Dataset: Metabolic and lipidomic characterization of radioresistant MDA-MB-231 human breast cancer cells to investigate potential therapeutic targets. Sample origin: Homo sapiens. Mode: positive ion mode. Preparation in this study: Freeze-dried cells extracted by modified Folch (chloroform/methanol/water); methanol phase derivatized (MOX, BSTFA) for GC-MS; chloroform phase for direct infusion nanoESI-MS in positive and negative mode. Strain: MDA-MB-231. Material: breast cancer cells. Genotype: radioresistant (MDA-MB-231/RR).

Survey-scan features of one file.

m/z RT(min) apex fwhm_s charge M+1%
1013.4 1.84 7.0e4 9 - -
895.7 1.84 4.4e4 8 - -
760.6 1.84 8.5e4 2 - -
584.8 1.84 5.0e4 2 - -
594.9 1.84 4.9e4 5 - -
803.0 1.84 1.1e5 4 - -
803.6 1.84 9.4e4 5 - -
1012.0 1.84 8.6e4 1 - -
1012.3 1.85 1.2e5 12 - -
800.5 1.85 6.7e4 3 - -
507.7 1.85 4.8e4 5 - -
592.7 1.85 4.3e4 2 - -
760.9 1.85 7.7e4 3 - -
758.7 1.85 4.8e4 7 - -
1011.4 1.85 1.5e5 2 - -
585.2 1.85 6.6e4 7 - -
800.9 1.85 9.1e4 9 - -
592.9 1.86 4.4e4 5 - -
1009.2 1.86 4.6e4 5 - -
610.9 1.86 4.2e4 7 - -
760.5 1.86 9.2e4 5 - -
801.7 1.86 7.8e4 11 - -
507.6 1.87 5.5e4 6 - -
788.1 1.87 7.3e4 5 - -
818.8 1.87 6.6e4 5 - -
788.5 1.88 7.3e4 10 - -
803.0 1.88 1.2e5 2 - -
585.0 1.89 6.1e4 8 - -
895.5 1.89 5.2e4 4 - -
786.0 1.89 4.9e4 2 - -
594.4 1.89 4.1e4 6 - -
1011.4 1.89 1.5e5 6 - -
802.7 1.89 1.1e5 1 1 55
801.1 1.90 9.7e4 6 - -
787.7 1.90 7.1e4 5 - -
585.3 1.90 5.1e4 3 - -
732.5 1.90 4.7e4 3 1 57
760.0 1.90 4.1e4 1 - -
507.7 1.90 4.7e4 1 1 41
801.8 1.91 6.7e4 1 - -
761.8 1.91 4.3e4 5 - -
1014.2 1.91 4.1e4 4 - -
1011.8 1.91 1.3e5 3 - -
578.4 1.91 4.0e4 2 - -
585.3 1.92 5.1e4 2 - -
1036.2 1.92 4.2e4 3 - -
800.4 1.92 6.5e4 2 - -
819.4 1.92 5.6e4 5 1 55
732.5 1.93 4.5e4 3 - -
1010.9 1.93 1.1e5 3 - -
786.6 1.93 1.0e5 5 - -
1012.6 1.94 9.9e4 3 - -
800.7 1.94 8.6e4 1 - -
788.1 1.96 6.7e4 4 - -
1013.5 1.96 4.8e4 2 - -
732.6 1.97 5.1e4 2 - -
1009.4 1.97 4.0e4 3 - -
1012.5 1.98 9.8e4 1 - -
760.5 1.98 9.4e4 6 - -
720.4 1.98 5.2e4 11 - -
